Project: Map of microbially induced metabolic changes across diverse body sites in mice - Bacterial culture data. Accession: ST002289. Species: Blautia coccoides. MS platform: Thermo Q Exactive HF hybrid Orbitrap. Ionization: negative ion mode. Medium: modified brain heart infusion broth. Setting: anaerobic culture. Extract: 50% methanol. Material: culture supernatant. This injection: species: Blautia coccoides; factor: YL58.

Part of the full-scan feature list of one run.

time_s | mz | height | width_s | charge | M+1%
281 | 182.093 | 1.3e4 | 6 | - | -
281 | 317.134 | 1.1e4 | 4 | - | -
282 | 699.375 | 6.4e4 | 5 | 1 | 41
282 | 399.161 | 5.4e4 | 4 | - | -
282 | 539.106 | 5.2e4 | 5 | - | -
282 | 600.307 | 4.8e4 | 5 | 1 | 29
282 | 228.986 | 4.7e4 | 13 | - | -
282 | 600.268 | 3.8e4 | 4 | - | -
282 | 287.123 | 3.6e4 | 7 | - | -
282 | 321.172 | 3.5e4 | 4 | - | -
282 | 334.101 | 2.9e4 | 5 | - | -
282 | 127.648 | 2.6e4 | 4 | - | -
282 | 225.965 | 2.3e4 | 3 | - | -
282 | 554.129 | 2.3e4 | 3 | - | -
282 | 374.101 | 2.3e4 | 4 | - | -
282 | 128.423 | 2.3e4 | 4 | - | -
282 | 245.061 | 2.2e4 | 10 | - | -
282 | 266.077 | 2.0e4 | 7 | - | -
282 | 328.983 | 1.9e4 | 9 | - | -
282 | 339.999 | 1.9e4 | 6 | - | -
282 | 473.169 | 1.9e4 | 4 | - | -
282 | 511.087 | 1.9e4 | 7 | - | -
282 | 322.025 | 1.8e4 | 4 | - | -
282 | 139.006 | 1.7e4 | 5 | - | -
282 | 373.032 | 1.7e4 | 4 | - | -
282 | 351.999 | 1.5e4 | 10 | - | -
282 | 98.949 | 1.5e4 | 11 | - | -
282 | 443.176 | 1.4e4 | 7 | - | -
282 | 182.009 | 1.4e4 | 13 | - | -
282 | 285.061 | 1.3e4 | 7 | - | -
282 | 463.104 | 1.3e4 | 4 | - | -
282 | 280.102 | 1.3e4 | 9 | - | -
282 | 291.876 | 1.2e4 | 10 | - | -
282 | 130.050 | 1.2e4 | 9 | - | -
282 | 473.059 | 1.2e4 | 5 | - | -
282 | 129.936 | 1.1e4 | 15 | - | -
282 | 297.030 | 1.1e4 | 9 | - | -
282 | 232.931 | 8.2e4 | 10 | 1 | 20
282 | 355.014 | 7.7e4 | 6 | 1 | 13
282 | 228.100 | 6.9e4 | 4 | - | -
282 | 100.040 | 5.6e4 | 6 | - | -
282 | 394.100 | 5.4e4 | 4 | - | -
282 | 295.090 | 5.1e4 | 5 | - | -
282 | 512.208 | 4.9e4 | 5 | 1 | 28
282 | 382.046 | 4.7e4 | 5 | - | -
282 | 189.040 | 3.2e4 | 5 | - | -
282 | 357.142 | 3.0e4 | 5 | - | -
282 | 317.116 | 2.8e4 | 5 | - | -
282 | 420.143 | 2.6e4 | 4 | - | -
282 | 329.041 | 2.5e4 | 5 | - | -
282 | 529.150 | 2.1e4 | 6 | - | -
282 | 328.054 | 2.1e4 | 4 | - | -
282 | 166.008 | 1.9e4 | 10 | - | -
282 | 415.136 | 1.9e4 | 9 | - | -
282 | 456.209 | 1.8e4 | 4 | - | -
282 | 307.059 | 1.8e4 | 4 | - | -
282 | 368.030 | 1.7e4 | 5 | - | -
282 | 297.151 | 1.7e4 | 6 | - | -
282 | 169.958 | 1.7e4 | 5 | - | -
282 | 124.954 | 1.7e4 | 10 | - | -
282 | 419.155 | 1.7e4 | 3 | - | -
282 | 258.074 | 1.5e4 | 7 | - | -
282 | 157.930 | 1.4e4 | 19 | - | -
282 | 265.147 | 1.4e4 | 9 | - | -
282 | 332.960 | 1.2e4 | 3 | - | -
282 | 201.967 | 1.2e4 | 14 | - | -
282 | 414.035 | 1.2e4 | 3 | - | -
282 | 358.124 | 1.2e4 | 11 | - | -
282 | 151.947 | 1.1e4 | 11 | - | -
283 | 477.194 | 9.3e4 | 4 | 1 | 24
283 | 360.176 | 5.7e4 | 9 | - | -
283 | 293.141 | 5.3e4 | 5 | - | -
283 | 121.029 | 4.1e4 | 9 | - | -
283 | 269.939 | 3.0e4 | 9 | - | -
283 | 456.069 | 2.9e4 | 4 | - | -
283 | 228.963 | 2.5e4 | 10 | - | -
283 | 266.983 | 2.4e4 | 9 | - | -
283 | 227.936 | 1.7e4 | 7 | - | -
283 | 459.244 | 1.6e4 | 3 | - | -
283 | 446.056 | 1.6e4 | 8 | - | -
283 | 229.958 | 1.5e4 | 11 | - | -
283 | 248.930 | 1.5e4 | 7 | - | -
283 | 155.865 | 1.5e4 | 17 | - | -
283 | 172.041 | 1.2e4 | 4 | - | -
283 | 82.029 | 1.1e4 | 10 | - | -
284 | 191.030 | 4.6e4 | 10 | - | -
284 | 228.959 | 4.6e4 | 10 | - | -
284 | 229.936 | 3.6e4 | 11 | - | -
284 | 201.039 | 3.5e4 | 5 | - | -
284 | 188.941 | 2.3e4 | 10 | - | -
284 | 124.991 | 1.8e4 | 6 | - | -
284 | 128.417 | 1.6e4 | 10 | - | -
284 | 328.028 | 1.6e4 | 7 | - | -
284 | 273.108 | 1.0e4 | 10 | - | -
284 | 265.110 | 3.4e4 | 3 | - | -
284 | 61.979 | 3.1e4 | 4 | - | -
284 | 505.192 | 2.5e4 | 3 | - | -
284 | 318.998 | 2.5e4 | 8 | - | -
284 | 390.868 | 2.2e4 | 12 | - | -
284 | 213.033 | 1.8e4 | 5 | - | -
284 | 127.685 | 1.8e4 | 9 | - | -
284 | 412.020 | 1.7e4 | 7 | - | -
284 | 128.386 | 1.7e4 | 4 | - | -
284 | 166.022 | 1.5e4 | 11 | - | -
284 | 591.062 | 1.3e4 | 8 | - | -
284 | 63.992 | 1.3e4 | 15 | - | -
284 | 171.077 | 1.1e4 | 4 | - | -
284 | 231.076 | 1.0e4 | 4 | - | -
284 | 444.033 | 1.0e4 | 6 | - | -
285 | 71.014 | 7.9e4 | 13 | - | -
285 | 407.165 | 7.3e4 | 6 | 1 | 21
285 | 430.082 | 4.5e4 | 10 | 1 | 20
285 | 375.129 | 3.7e4 | 4 | - | -
285 | 373.991 | 3.3e4 | 12 | - | -
285 | 249.054 | 3.0e4 | 4 | - | -
285 | 246.087 | 2.9e4 | 4 | - | -
285 | 96.960 | 2.8e4 | 13 | - | -
285 | 210.957 | 2.3e4 | 10 | - | -
285 | 355.994 | 2.3e4 | 9 | - | -
285 | 174.040 | 1.9e4 | 12 | - | -
285 | 564.164 | 1.8e4 | 6 | - | -
285 | 296.036 | 1.7e4 | 9 | - | -
285 | 455.249 | 1.5e4 | 6 | - | -
285 | 214.127 | 1.3e4 | 12 | - | -
285 | 602.280 | 1.3e4 | 2 | - | -
285 | 283.981 | 1.2e4 | 11 | - | -
285 | 442.171 | 1.2e4 | 2 | - | -
285 | 355.006 | 1.0e4 | 8 | - | -
285 | 406.124 | 6.6e4 | 4 | - | -
285 | 260.113 | 3.6e4 | 9 | - | -
285 | 85.999 | 3.4e4 | 13 | - | -
285 | 340.077 | 2.0e4 | 4 | - | -
285 | 199.108 | 1.3e4 | 7 | - | -
285 | 269.965 | 1.1e4 | 10 | - | -
286 | 503.212 | 2.9e4 | 4 | - | -
286 | 59.013 | 2.6e4 | 11 | - | -
286 | 165.990 | 2.6e4 | 16 | - | -
286 | 85.012 | 2.2e4 | 15 | - | -
286 | 551.212 | 1.9e4 | 3 | - | -
286 | 276.076 | 1.7e4 | 9 | - | -
286 | 127.654 | 1.5e4 | 9 | - | -
286 | 272.957 | 1.3e4 | 10 | - | -
286 | 314.991 | 1.2e4 | 10 | - | -
286 | 153.019 | 1.2e4 | 30 | - | -
286 | 170.023 | 1.1e4 | 2 | - | -
286 | 469.264 | 1.0e4 | 2 | - | -
287 | 263.088 | 9.4e4 | 4 | 1 | 11
287 | 277.072 | 6.0e4 | 10 | - | -
287 | 310.996 | 5.2e4 | 10 | - | -
287 | 374.170 | 4.9e4 | 4 | - | -
287 | 344.108 | 4.8e4 | 12 | - | -
287 | 197.042 | 4.6e4 | 5 | - | -
287 | 128.047 | 4.1e4 | 3 | - | -
287 | 422.170 | 3.9e4 | 4 | 1 | 35
287 | 312.996 | 3.5e4 | 10 | - | -
287 | 346.972 | 3.3e4 | 11 | - | -
287 | 187.990 | 3.3e4 | 14 | - | -
287 | 411.223 | 2.4e4 | 13 | - | -
287 | 261.958 | 2.3e4 | 4 | - | -
287 | 396.012 | 2.2e4 | 10 | - | -
287 | 347.046 | 2.2e4 | 14 | - | -
287 | 245.113 | 2.0e4 | 6 | - | -
287 | 364.036 | 1.8e4 | 12 | - | -
287 | 375.991 | 1.6e4 | 3 | - | -
287 | 305.113 | 1.5e4 | 4 | - | -
287 | 336.949 | 1.5e4 | 10 | - | -
287 | 358.004 | 1.4e4 | 12 | - | -
287 | 219.063 | 1.4e4 | 4 | - | -
287 | 128.386 | 1.2e4 | 7 | - | -
287 | 180.052 | 1.2e4 | 3 | - | -
287 | 334.998 | 1.0e4 | 6 | - | -
287 | 425.239 | 9.0e4 | 6 | 1 | 27
287 | 333.998 | 7.8e4 | 7 | 1 | 11
287 | 135.044 | 5.3e4 | 6 | - | -
287 | 372.158 | 5.2e4 | 4 | - | -
287 | 211.996 | 4.9e4 | 17 | - | -
287 | 423.223 | 3.7e4 | 5 | - | -
287 | 367.103 | 3.0e4 | 6 | - | -
287 | 169.025 | 2.6e4 | 47 | - | -
287 | 267.952 | 2.3e4 | 13 | - | -
287 | 362.874 | 2.0e4 | 128 | - | -
287 | 359.001 | 1.6e4 | 7 | - | -
287 | 359.144 | 1.5e4 | 5 | - | -
287 | 414.140 | 1.5e4 | 10 | - | -
287 | 378.983 | 1.3e4 | 5 | - | -
287 | 435.153 | 1.2e4 | 3 | - | -
288 | 273.964 | 9.2e4 | 17 | 1 | 7
288 | 235.032 | 6.5e4 | 11 | - | -
288 | 242.051 | 6.3e4 | 8 | - | -
288 | 217.029 | 3.8e4 | 11 | - | -
288 | 190.071 | 3.7e4 | 6 | - | -
288 | 61.997 | 2.9e4 | 7 | - | -
288 | 312.975 | 2.4e4 | 11 | - | -
288 | 217.930 | 1.7e4 | 10 | - | -
288 | 212.001 | 1.7e4 | 4 | - | -
288 | 185.970 | 1.3e4 | 11 | - | -
288 | 297.078 | 1.1e4 | 4 | - | -
288 | 263.935 | 1.1e4 | 6 | - | -
288 | 185.993 | 9.9e4 | 14 | - | -
288 | 256.118 | 7.4e4 | 12 | 1 | 12
288 | 119.034 | 6.6e4 | 14 | - | -
288 | 240.048 | 5.1e4 | 17 | - | -
288 | 314.098 | 1.1e4 | 4 | - | -
288 | 386.056 | 1.0e4 | 8 | - | -
289 | 185.056 | 6.1e4 | 13 | - | -
289 | 110.975 | 5.2e4 | 9 | - | -
289 | 369.114 | 3.6e4 | 42 | - | -
289 | 113.024 | 3.5e4 | 16 | - | -
289 | 358.143 | 3.4e4 | 4 | - | -
289 | 143.034 | 3.1e4 | 14 | - | -
289 | 231.955 | 1.9e4 | 11 | - | -
289 | 243.134 | 1.8e4 | 10 | - | -
289 | 271.985 | 1.5e4 | 11 | - | -
289 | 216.929 | 1.4e4 | 3 | - | -
289 | 467.213 | 1.4e4 | 4 | - | -
289 | 244.949 | 1.4e4 | 15 | - | -
289 | 191.972 | 1.2e4 | 13 | - | -
289 | 117.055 | 1.1e4 | 48 | - | -
289 | 183.969 | 1.0e4 | 11 | - | -
290 | 101.024 | 8.4e4 | 18 | - | -
290 | 338.171 | 5.7e4 | 6 | 1 | 21
290 | 388.186 | 4.9e4 | 5 | 1 | 24
290 | 441.197 | 3.6e4 | 7 | - | -
290 | 295.946 | 2.6e4 | 19 | - | -
290 | 264.071 | 5.6e4 | 11 | - | -
290 | 269.086 | 3.8e4 | 14 | - | -
291 | 229.959 | 3.7e4 | 17 | - | -
291 | 61.979 | 3.1e4 | 9 | - | -
291 | 290.954 | 2.3e4 | 15 | - | -
291 | 144.991 | 2.1e4 | 4 | - | -
291 | 308.076 | 1.7e4 | 4 | - | -
291 | 165.076 | 1.7e4 | 9 | - | -
291 | 161.913 | 1.5e4 | 20 | - | -
291 | 280.926 | 1.2e4 | 10 | - | -
291 | 229.915 | 1.1e4 | 23 | - | -
291 | 173.925 | 1.1e4 | 32 | - | -
292 | 347.093 | 9.5e4 | 16 | 1 | 13
292 | 222.829 | 5.0e4 | 8 | - | -
292 | 224.826 | 4.4e4 | 7 | - | -
292 | 130.014 | 4.3e4 | 6 | - | -
292 | 101.980 | 3.6e4 | 9 | - | -
292 | 193.815 | 3.5e4 | 15 | - | -
292 | 184.072 | 3.2e4 | 6 | - | -
292 | 207.918 | 3.0e4 | 7 | - | -
292 | 248.921 | 2.5e4 | 16 | - | -
292 | 187.072 | 2.3e4 | 9 | - | -
292 | 309.042 | 2.1e4 | 3 | - | -
292 | 311.882 | 1.8e4 | 16 | - | -
292 | 226.823 | 1.7e4 | 7 | - | -
292 | 264.009 | 1.6e4 | 14 | - | -
292 | 427.197 | 1.5e4 | 3 | - | -
292 | 119.946 | 1.3e4 | 8 | - | -
292 | 313.879 | 1.1e4 | 17 | - | -
292 | 375.150 | 8.6e4 | 6 | 1 | 16
292 | 128.062 | 5.9e4 | 9 | - | -
292 | 185.949 | 3.5e4 | 7 | - | -
292 | 129.975 | 3.2e4 | 7 | - | -
292 | 261.054 | 2.1e4 | 7 | - | -
292 | 328.150 | 1.9e4 | 8 | - | -
292 | 163.928 | 1.7e4 | 5 | - | -
292 | 174.001 | 1.7e4 | 6 | - | -
292 | 278.069 | 1.6e4 | 5 | - | -
292 | 128.931 | 1.3e4 | 5 | - | -
293 | 244.849 | 4.5e4 | 12 | - | -
293 | 246.846 | 4.1e4 | 12 | - | -
293 | 387.139 | 2.2e4 | 5 | - | -
293 | 187.860 | 1.4e4 | 14 | - | -
294 | 218.816 | 7.9e4 | 12 | - | -
294 | 220.813 | 7.1e4 | 12 | - | -
294 | 332.112 | 1.9e4 | 4 | - | -
294 | 397.171 | 1.8e4 | 7 | - | -
294 | 267.856 | 1.5e4 | 13 | - | -
294 | 248.843 | 1.4e4 | 11 | - | -
294 | 278.062 | 1.2e4 | 8 | - | -
294 | 222.810 | 1.8e4 | 13 | - | -
294 | 300.082 | 1.8e4 | 6 | - | -
294 | 322.064 | 1.2e4 | 6 | - | -
294 | 601.251 | 1.1e4 | 18 | - | -
295 | 160.007 | 2.1e4 | 6 | - | -
296 | 185.949 | 3.2e4 | 6 | - | -
296 | 283.053 | 2.9e4 | 6 | - | -
296 | 197.056 | 2.7e4 | 6 | - | -
296 | 198.807 | 1.8e4 | 14 | - | -
296 | 366.090 | 1.7e4 | 7 | - | -
296 | 374.129 | 1.5e4 | 11 | - | -
296 | 395.228 | 1.0e4 | 5 | - | -
297 | 285.144 | 1.6e4 | 12 | - | -
297 | 127.051 | 1.4e4 | 6 | - | -
297 | 305.069 | 7.5e4 | 5 | 1 | 12
297 | 404.181 | 4.6e4 | 5 | 1 | 23
297 | 249.807 | 4.1e4 | 12 | - | -
297 | 600.247 | 3.0e4 | 15 | - | -
297 | 125.046 | 2.0e4 | 6 | - | -
297 | 113.926 | 1.5e4 | 27 | - | -
298 | 413.181 | 2.0e4 | 5 | - | -
299 | 271.129 | 5.3e4 | 6 | 1 | 14
299 | 406.142 | 4.6e4 | 4 | 1 | 16
299 | 345.129 | 2.2e4 | 7 | - | -
299 | 508.275 | 2.1e4 | 7 | 1 | 36
299 | 74.024 | 2.1e4 | 6 | - | -
299 | 317.134 | 1.8e4 | 12 | - | -
299 | 117.030 | 1.6e4 | 5 | - | -
299 | 340.150 | 1.6e4 | 5 | - | -
299 | 118.924 | 3.7e4 | 21 | - | -
299 | 335.059 | 2.7e4 | 6 | - | -
299 | 159.869 | 2.7e4 | 9 | - | -
299 | 396.114 | 2.4e4 | 5 | - | -
299 | 397.171 | 2.4e4 | 5 | - | -
299 | 209.066 | 2.3e4 | 37 | - | -
299 | 352.088 | 2.0e4 | 4 | - | -
299 | 303.049 | 1.3e4 | 7 | - | -
299 | 91.028 | 1.1e4 | 42 | - | -
300 | 348.132 | 3.5e4 | 5 | 1 | 19
300 | 181.071 | 2.8e4 | 3 | - | -
300 | 235.038 | 1.5e4 | 5 | - | -
300 | 461.181 | 1.3e4 | 4 | - | -
300 | 175.957 | 1.1e4 | 23 | - | -
301 | 427.197 | 1.2e4 | 4 | - | -
302 | 241.082 | 9.2e4 | 6 | 1 | 12
302 | 373.124 | 6.2e4 | 6 | - | -
302 | 319.095 | 3.7e4 | 5 | - | -
302 | 745.354 | 3.6e4 | 10 | 1 | 40
302 | 456.179 | 2.8e4 | 5 | 1 | 21
302 | 128.008 | 2.3e4 | 8 | - | -
302 | 322.935 | 1.1e4 | 26 | - | -
302 | 115.040 | 1.0e4 | 6 | - | -
302 | 223.071 | 8.3e4 | 4 | 1 | 9
302 | 180.066 | 6.4e4 | 3 | - | -
302 | 188.948 | 5.3e4 | 35 | - | -
302 | 246.061 | 5.0e4 | 5 | - | -
302 | 132.030 | 4.7e4 | 12 | - | -
302 | 249.807 | 4.1e4 | 5 | - | -
302 | 185.949 | 3.3e4 | 7 | - | -
302 | 226.082 | 1.8e4 | 7 | - | -
302 | 89.008 | 1.5e4 | 14 | - | -
302 | 168.066 | 1.3e4 | 8 | - | -
302 | 278.827 | 1.2e4 | 23 | - | -
302 | 275.087 | 1.2e4 | 7 | - | -
303 | 336.119 | 9.7e4 | 5 | 1 | 16
303 | 257.818 | 6.5e4 | 22 | - | -
303 | 181.071 | 4.3e4 | 8 | - | -
303 | 326.090 | 2.4e4 | 5 | - | -
303 | 411.223 | 2.1e4 | 5 | - | -
303 | 375.129 | 1.9e4 | 5 | - | -
303 | 259.815 | 1.8e4 | 25 | - | -
303 | 353.109 | 1.3e4 | 5 | - | -
303 | 419.156 | 1.3e4 | 6 | - | -
303 | 324.933 | 1.2e4 | 19 | - | -
304 | 159.869 | 3.5e4 | 3 | - | -
304 | 334.116 | 2.3e4 | 6 | - | -
304 | 361.135 | 1.3e4 | 6 | - | -
304 | 144.959 | 1.2e4 | 35 | - | -
304 | 383.156 | 1.2e4 | 5 | - | -
305 | 346.139 | 4.9e4 | 5 | 1 | 19
305 | 242.102 | 1.7e4 | 15 | - | -
305 | 218.028 | 1.8e4 | 5 | - | -
305 | 582.312 | 1.5e4 | 5 | - | -
305 | 230.066 | 1.4e4 | 8 | - | -
305 | 186.018 | 1.2e4 | 4 | - | -
306 | 187.024 | 8.2e4 | 5 | 1 | 6
306 | 230.012 | 1.3e4 | 8 | - | -
306 | 375.139 | 1.2e4 | 5 | - | -
306 | 89.040 | 1.2e4 | 7 | - | -
306 | 201.039 | 1.1e4 | 6 | - | -
306 | 151.038 | 1.0e4 | 4 | - | -
307 | 228.098 | 9.0e4 | 6 | 1 | 8
307 | 249.807 | 4.5e4 | 5 | - | -
307 | 174.040 | 4.0e4 | 8 | - | -
307 | 397.207 | 1.9e4 | 5 | - | -
307 | 126.067 | 1.1e4 | 4 | - | -
308 | 167.836 | 3.3e4 | 20 | - | -
308 | 171.831 | 1.5e4 | 17 | - | -
308 | 128.008 | 1.2e4 | 10 | - | -
308 | 171.830 | 1.1e4 | 17 | - | -
308 | 258.004 | 1.0e4 | 5 | - | -
309 | 218.066 | 5.8e4 | 6 | 1 | 11
309 | 551.213 | 2.3e4 | 3 | - | -
309 | 220.027 | 2.1e4 | 12 | - | -
309 | 112.040 | 1.8e4 | 6 | - | -
309 | 324.155 | 1.3e4 | 6 | - | -
309 | 186.040 | 1.3e4 | 10 | - | -
309 | 375.027 | 1.3e4 | 4 | - | -
309 | 377.027 | 1.2e4 | 3 | - | -
309 | 276.100 | 1.2e4 | 4 | - | -
309 | 421.032 | 1.2e4 | 4 | - | -
310 | 343.090 | 8.5e4 | 4 | - | -
310 | 360.119 | 4.9e4 | 4 | 1 | 18
310 | 260.022 | 4.3e4 | 4 | - | -
310 | 390.165 | 3.4e4 | 5 | - | -
310 | 311.079 | 3.1e4 | 4 | 1 | 22
310 | 445.153 | 2.9e4 | 5 | - | -
310 | 338.098 | 2.7e4 | 4 | - | -
310 | 290.102 | 2.0e4 | 9 | - | -
310 | 441.234 | 1.5e4 | 5 | - | -
310 | 437.940 | 1.4e4 | 4 | - | -
310 | 435.943 | 1.3e4 | 4 | - | -
310 | 153.000 | 1.1e4 | 3 | - | -
310 | 560.208 | 1.1e4 | 4 | - | -
310 | 404.145 | 1.1e4 | 4 | - | -
310 | 359.064 | 1.0e4 | 4 | - | -
